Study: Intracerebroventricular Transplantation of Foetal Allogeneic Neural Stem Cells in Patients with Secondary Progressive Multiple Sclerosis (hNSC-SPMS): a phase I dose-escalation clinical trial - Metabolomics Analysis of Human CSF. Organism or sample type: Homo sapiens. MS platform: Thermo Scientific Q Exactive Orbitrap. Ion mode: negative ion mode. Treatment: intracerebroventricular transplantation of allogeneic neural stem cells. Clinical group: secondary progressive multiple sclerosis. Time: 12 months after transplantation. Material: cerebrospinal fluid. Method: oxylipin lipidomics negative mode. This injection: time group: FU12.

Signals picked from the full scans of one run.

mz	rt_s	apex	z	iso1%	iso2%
584.1388	209	2.9e4	-	-	-
197.1175	209	2.8e4	-	-	-
325.9962	209	2.4e4	-	-	-
346.0540	209	1.7e5	1	18	-
125.8719	209	5.8e4	-	-	-
183.1382	209	3.4e4	-	-	-
231.9316	209	3.3e4	-	-	-
392.0776	209	3.3e4	-	-	-
160.8411	209	2.8e4	-	-	-
310.9309	209	2.7e4	-	-	-
288.9365	209	2.7e4	-	-	-
187.0969	209	1.2e5	-	-	-
127.0384	209	3.1e4	-	-	-
112.9979	209	2.6e4	-	-	-
319.0340	209	2.6e4	-	-	-
585.9812	209	2.6e4	-	-	-
136.8619	209	2.3e4	-	-	-
744.1406	209	2.2e4	-	-	-
222.6788	210	2.6e5	-	-	-
147.9202	210	4.5e4	-	-	-
127.0865	210	4.1e4	-	-	-
376.9508	210	3.2e4	-	-	-
255.1221	210	2.8e4	-	-	-
139.0502	210	2.3e4	-	-	-
187.1332	210	1.3e5	1	12	-
173.0296	210	3.2e4	-	-	-
573.1089	210	3.1e4	-	-	-
163.0867	210	3.0e4	-	-	-
137.0345	210	2.4e4	-	-	-
232.9879	210	2.4e4	-	-	-
247.1698	210	7.8e4	-	-	-
145.9296	210	6.6e4	-	-	-
192.9280	210	5.2e4	-	-	-
169.0498	210	2.4e4	-	-	-
129.0181	210	2.2e4	-	-	-
270.2075	211	1.4e5	-	-	-
303.9887	211	1.3e5	-	-	-
215.0535	211	3.8e4	-	-	-
375.0423	211	3.3e4	-	-	-
595.1212	211	2.9e4	-	-	-
238.9583	211	2.4e4	-	-	-
146.9222	211	7.5e4	-	-	-
264.0298	211	3.2e4	-	-	-
245.9467	211	3.2e4	-	-	-
153.0659	211	3.0e4	-	-	-
127.0752	211	2.3e4	-	-	-
190.9277	211	1.1e5	-	-	-
283.1918	211	6.6e4	-	-	-
161.8931	211	4.8e4	-	-	-
253.9549	211	4.4e4	-	-	-
207.9309	211	4.4e4	-	-	-
206.9723	211	3.5e4	-	-	-
188.9486	211	3.0e4	-	-	-
213.1131	211	2.8e4	-	-	-
180.8989	211	2.7e4	-	-	-
162.8381	211	2.5e4	-	-	-
151.0390	211	2.4e4	-	-	-
224.1654	212	9.5e4	-	-	-
152.9775	212	4.1e4	-	-	-
127.8690	212	3.5e4	-	-	-
161.9611	212	2.8e4	-	-	-
239.1642	212	2.8e4	-	-	-
357.9241	212	2.7e4	-	-	-
146.9375	212	1.4e5	-	-	-
498.0934	212	6.1e4	-	-	-
123.9008	212	6.0e4	-	-	-
102.9474	212	4.9e4	-	-	-
169.0974	212	4.1e4	-	-	-
144.9582	212	3.3e4	-	-	-
137.0233	212	2.9e4	-	-	-
226.9970	212	2.7e4	-	-	-
136.9087	212	2.4e4	-	-	-
194.0484	212	2.3e4	-	-	-
199.9405	212	5.1e4	-	-	-
118.9255	212	4.3e4	-	-	-
227.1284	212	4.1e4	-	-	-
239.9494	212	3.5e4	-	-	-
179.9355	212	2.6e4	-	-	-
209.1177	212	2.3e4	-	-	-
180.9726	213	8.7e4	-	-	-
235.9258	213	8.0e4	-	-	-
250.9811	213	2.6e4	-	-	-
240.9109	213	2.6e4	-	-	-
194.9047	213	2.3e4	-	-	-
147.0553	213	2.3e4	-	-	-
222.6786	213	1.6e5	-	-	-
515.1216	213	1.3e5	1	22	-
375.0245	213	1.1e5	1	29	-
235.9440	213	7.1e4	-	-	-
255.1603	213	4.2e4	-	-	-
132.9222	213	2.5e4	-	-	-
247.9626	213	2.3e4	-	-	-
149.9358	213	5.5e4	-	-	-
500.0903	213	3.4e4	-	-	-
572.1122	213	2.5e4	-	-	-
239.9031	214	4.5e4	-	-	-
205.9881	214	3.0e4	-	-	-
245.9833	214	2.2e4	-	-	-
459.2027	214	1.9e5	1	27	-
289.9368	214	1.5e5	-	-	-
191.1072	214	4.4e4	-	-	-
309.1705	214	3.0e4	-	-	-
222.6828	215	1.4e5	-	-	-
146.9222	215	6.3e4	-	-	-
211.1332	215	5.4e4	-	-	-
103.9188	215	4.2e4	-	-	-
413.9746	215	3.4e4	-	-	-
114.9350	215	2.8e4	-	-	-
136.8906	215	2.5e4	-	-	-
351.0344	215	1.9e5	1	21	47
134.8935	215	7.4e4	-	-	-
403.9460	215	6.3e4	-	-	-
229.1802	215	5.2e4	-	-	-
193.9258	215	4.1e4	-	-	-
292.9950	215	3.5e4	-	-	-
208.9758	215	3.1e4	-	-	-
167.1432	215	2.5e4	-	-	-
227.0040	215	3.4e5	-	-	-
204.9399	215	2.9e4	-	-	-
439.9224	215	2.8e4	-	-	-
608.0367	215	2.6e4	-	-	-
441.9201	215	2.2e4	-	-	-
249.9780	216	3.2e5	-	-	-
221.9828	216	3.5e4	-	-	-
405.9428	216	2.9e4	-	-	-
405.0898	216	2.7e4	-	-	-
315.0580	216	1.2e5	1	18	-
178.9768	216	9.1e4	-	-	-
361.0635	216	5.7e4	-	-	-
247.9825	216	3.0e4	-	-	-
143.1067	216	2.6e4	-	-	-
339.9192	216	2.3e4	-	-	-
239.4456	216	9.7e4	-	-	-
201.0376	216	8.0e4	-	-	-
215.0092	216	6.0e4	-	-	-
209.1541	216	3.5e4	-	-	-
431.2648	216	3.5e4	-	-	-
249.1531	216	2.7e4	-	-	-
224.3782	216	2.6e4	-	-	-
499.0900	217	1.0e5	-	-	-
601.3230	217	7.5e4	1	41	-
238.6768	217	4.6e4	-	-	-
243.0177	217	3.2e4	-	-	-
221.0817	217	2.5e5	1	10	-
289.0692	217	3.6e4	-	-	-
146.9223	217	6.7e4	-	-	-
449.1504	217	4.7e4	-	-	-
223.1332	217	3.3e4	-	-	-
533.2391	217	2.8e4	-	-	-
445.2961	218	1.7e5	1	27	-
325.2496	218	5.6e4	-	-	-
391.2857	218	4.8e4	-	-	-
419.0508	218	4.4e4	-	-	-
437.2907	218	3.6e4	-	-	-
513.2835	218	3.2e4	-	-	-
118.9253	218	3.8e4	-	-	-
427.0322	218	3.4e4	-	-	-
151.0053	219	1.2e5	-	-	-
286.0645	219	7.2e4	-	-	-
533.0384	219	6.9e4	-	-	-
150.9878	219	3.5e4	-	-	-
505.2082	219	2.4e4	-	-	-
167.0192	219	1.7e5	-	-	-
150.0081	219	1.4e5	-	-	-
287.0619	219	6.6e4	-	-	-
150.0118	219	4.4e4	-	-	-
251.1289	219	3.8e4	-	-	-
222.9349	219	2.4e4	-	-	-
239.1285	220	2.4e5	1	12	-
583.2566	220	1.2e5	1	42	-
225.1128	220	5.2e4	-	-	-
269.1313	220	4.8e4	-	-	-
307.1166	220	4.6e4	-	-	-
339.1813	220	2.6e4	-	-	-
199.1333	220	9.9e4	-	-	-
127.0388	220	3.0e4	-	-	-
311.0631	220	2.8e4	-	-	-
267.1605	221	3.2e4	-	-	-
451.0226	222	4.2e4	-	-	-
448.3070	222	1.7e5	1	31	-
315.1370	222	5.4e4	-	-	-
501.2043	222	6.2e4	1	37	31
273.1709	222	4.4e4	-	-	-
283.1105	223	2.4e5	1	14	-
279.1274	223	4.6e4	-	-	-
453.1415	223	4.4e4	-	-	-
195.1134	223	2.4e4	-	-	-
223.1699	223	2.4e4	-	-	-
194.9235	223	2.2e4	-	-	-
329.2334	224	2.4e5	1	22	-
309.1708	224	1.2e5	1	21	-
626.1072	224	6.7e4	1	42	-
551.1478	224	4.7e4	-	-	-
118.9256	224	4.4e4	-	-	-
548.0903	224	4.2e4	-	-	-
253.2171	224	3.4e4	-	-	-
397.2213	224	2.9e4	-	-	-
584.3669	224	2.7e4	-	-	-
213.0762	224	2.4e4	-	-	-
297.2072	224	2.3e4	-	-	-
375.0245	224	3.1e5	1	27	18
301.0231	224	3.1e5	1	11	-
227.1649	224	2.7e5	1	12	-
255.2329	224	2.6e5	1	17	-
367.0293	224	2.3e5	1	21	46
503.2288	224	2.0e5	1	31	-
241.0023	224	1.4e5	-	-	-
421.0844	224	1.1e5	-	-	-
301.0058	224	1.0e5	-	-	-
345.2282	224	9.9e4	1	18	-
669.4379	224	9.2e4	1	45	-
658.1354	224	8.3e4	1	31	-
323.2204	224	8.0e4	-	-	-
259.0131	224	7.6e4	-	-	-
283.2644	224	6.4e4	-	-	-
573.3647	224	5.4e4	-	-	-
554.1248	224	5.3e4	1	49	48
284.9744	224	5.2e4	-	-	-
101.9324	224	4.8e4	-	-	-
517.2438	224	4.6e4	-	-	-
513.1225	224	4.6e4	-	-	-
316.0570	224	3.8e4	-	-	-
559.0889	224	3.3e4	-	-	-
315.0216	224	2.9e4	-	-	-
335.0462	224	2.9e4	-	-	-
706.1757	224	2.8e4	-	-	-
318.0369	224	2.7e4	-	-	-
572.1718	224	2.5e4	-	-	-
177.0912	224	2.4e4	-	-	-
253.1442	224	2.4e4	-	-	-
562.1262	224	2.4e4	-	-	-
319.0338	224	2.2e4	-	-	-
100.9322	224	3.4e5	-	-	-
558.1193	224	3.1e5	1	34	7
357.0140	224	2.7e5	1	28	16
315.0579	224	1.9e5	-	-	-
282.9949	224	1.2e5	-	-	-
243.0179	224	7.1e4	-	-	-
405.0894	224	5.5e4	-	-	-
156.9800	224	4.8e4	-	-	-
361.0631	224	4.7e4	-	-	-
208.9756	224	4.6e4	-	-	-
439.1528	224	3.8e4	-	-	-
311.0630	224	3.6e4	-	-	-
295.1533	224	3.4e4	-	-	-
127.0384	224	3.1e4	-	-	-
557.0875	224	2.8e4	-	-	-
556.1038	224	2.7e4	-	-	-
608.1020	224	2.7e4	-	-	-
174.0011	224	2.4e4	-	-	-
401.2545	224	2.4e4	-	-	-
507.0305	224	2.3e4	-	-	-
236.1051	225	3.0e5	1	16	-
221.1544	225	2.2e5	1	12	-
361.1634	225	1.3e5	1	26	-
351.0345	225	1.2e5	1	20	47
411.1581	225	7.5e4	1	28	-
309.0837	225	5.1e4	-	-	-
220.1464	225	5.1e4	-	-	-
241.2169	225	4.2e4	-	-	-
351.1345	225	2.2e4	-	-	-
431.2651	225	4.8e4	-	-	-
431.2287	225	3.0e4	-	-	-
269.1762	225	2.3e4	-	-	-
160.9728	225	2.3e4	-	-	-
115.9194	225	2.6e5	-	-	-
423.1926	225	2.6e4	-	-	-
705.3285	226	3.3e5	1	42	13
695.3000	226	5.2e4	-	-	-
263.1650	226	3.6e4	-	-	-
242.1757	226	3.3e4	-	-	-
257.1758	226	2.3e5	1	15	-
467.2650	226	1.1e5	-	-	-
583.2564	226	8.3e4	1	43	-
237.0437	226	7.3e4	-	-	-
253.0751	226	5.5e4	-	-	-
279.1583	226	3.8e4	-	-	-
245.9467	226	2.2e4	-	-	-
445.2961	226	5.7e4	-	-	-
315.1811	226	3.6e4	-	-	-
393.2284	227	4.7e4	-	-	-
438.2134	227	3.0e4	-	-	-
127.0386	227	2.5e4	-	-	-
201.9403	227	2.2e4	-	-	-
437.2905	227	2.2e4	-	-	-
187.1333	228	1.0e5	-	-	-
431.2192	228	8.5e4	1	33	38
343.2126	228	9.3e4	1	24	-
495.2604	228	4.3e4	-	-	-
341.2335	228	2.7e4	-	-	-
327.1639	228	2.6e4	-	-	-
391.2857	229	4.4e4	-	-	-
285.1345	229	1.4e5	1	17	-
448.3071	229	6.3e4	1	46	-
211.0607	229	4.1e4	-	-	-
431.2649	229	4.0e4	-	-	-
249.1128	229	2.5e4	-	-	-
481.2807	229	4.3e4	-	-	-
411.2390	229	3.5e4	-	-	-
761.3551	229	2.5e4	-	-	-
376.0243	230	7.4e4	-	-	-
411.0013	230	3.1e4	-	-	-
425.0537	230	8.9e4	-	-	-
365.0345	230	4.4e4	-	-	-
243.1965	231	1.1e5	1	17	-
195.0144	231	2.5e5	-	-	-
431.0327	231	2.4e5	1	33	24
389.0767	231	2.4e5	1	25	20
168.0188	231	2.3e5	1	9	-
483.9983	231	2.0e5	1	27	14
209.0666	231	1.9e5	-	-	-
150.9878	231	1.8e5	-	-	-
384.9903	231	1.2e5	1	24	-
275.0366	231	1.1e5	-	-	-
137.0264	231	8.1e4	-	-	-
329.0916	231	6.9e4	-	-	-
624.0497	231	6.5e4	1	51	38
384.9500	231	6.5e4	-	-	-
382.9492	231	5.9e4	-	-	-
387.9884	231	5.6e4	-	-	-
211.0459	231	5.5e4	-	-	-
277.0335	231	5.4e4	-	-	-
435.0821	231	5.0e4	-	-	-
495.2999	231	4.9e4	-	-	-
449.0435	231	4.8e4	1	48	-
323.1843	231	4.7e4	-	-	-
381.9503	231	4.6e4	-	-	-
475.1974	231	3.8e4	-	-	-
383.9502	231	3.8e4	-	-	-
378.9511	231	3.8e4	-	-	-
287.0461	231	3.1e4	-	-	-
386.9525	231	3.0e4	-	-	-
380.9492	231	3.0e4	-	-	-
196.0140	231	2.7e4	-	-	-
183.1132	231	2.5e4	-	-	-
242.0381	231	2.3e4	-	-	-
319.0337	231	2.3e4	-	-	-
243.0356	231	2.3e4	-	-	-
333.1381	231	3.0e5	1	16	-
289.0590	231	4.8e4	-	-	-
495.2636	231	4.7e4	-	-	-
353.0406	231	4.6e4	-	-	-
433.0120	231	3.2e4	1	39	-
375.0350	231	2.2e4	-	-	-
361.0634	232	3.3e5	1	22	14
351.0346	232	9.3e4	1	25	46
243.0179	232	3.1e4	-	-	-
239.4450	232	3.0e4	-	-	-
429.9876	232	2.9e4	-	-	-
253.1810	232	2.5e4	-	-	-
405.0897	232	2.4e4	-	-	-
267.1240	232	3.1e5	1	12	-
316.0570	232	2.8e5	-	-	-
317.0542	232	1.8e5	-	-	-
201.1491	232	5.8e4	-	-	-
223.1334	232	5.0e4	-	-	-
289.1059	232	3.8e4	-	-	-
444.0397	232	3.8e4	-	-	-
127.0375	232	2.3e4	-	-	-
501.0517	233	3.7e4	-	-	-
377.2583	233	2.6e4	-	-	-
573.3646	233	2.3e4	-	-	-
387.2865	233	1.9e5	1	27	-
241.1444	233	9.4e4	1	19	-
197.1541	233	4.4e4	-	-	-
375.0246	234	3.1e5	1	29	18
386.2915	234	4.2e4	-	-	-
393.1049	234	2.6e4	-	-	-
357.0140	234	3.0e5	1	26	17
285.1344	234	8.4e4	-	-	-
211.0607	234	8.1e4	-	-	-
311.0630	234	5.8e4	-	-	-
421.1568	234	4.5e4	-	-	-
487.2550	234	3.0e4	-	-	-
359.2440	234	2.4e4	-	-	-
225.1493	234	5.3e4	-	-	-
302.0049	235	2.3e5	-	-	-
427.0326	235	1.7e5	1	30	48
303.0025	235	1.7e5	-	-	-
368.9933	235	1.0e5	-	-	-
228.9659	235	7.7e4	-	-	-
419.0510	235	3.6e4	-	-	-
181.1590	235	3.0e4	-	-	-
271.0132	235	2.7e4	-	-	-
343.0528	235	2.6e4	-	-	-
347.0113	235	2.5e4	-	-	-
150.0081	235	1.3e5	-	-	-
439.0534	235	1.1e5	1	31	24
375.0603	235	1.0e5	-	-	-
437.0615	235	9.6e4	1	26	-
249.9781	235	8.2e4	-	-	-
249.1493	235	6.5e4	-	-	-
222.6793	235	5.4e4	-	-	-
429.0470	235	5.2e4	-	-	-
477.9645	235	5.2e4	-	-	-
235.0074	235	4.6e4	-	-	-
481.0877	235	4.4e4	-	-	-
444.9961	235	2.9e4	-	-	-
238.6726	235	2.8e4	-	-	-
304.0020	235	2.3e4	-	-	-
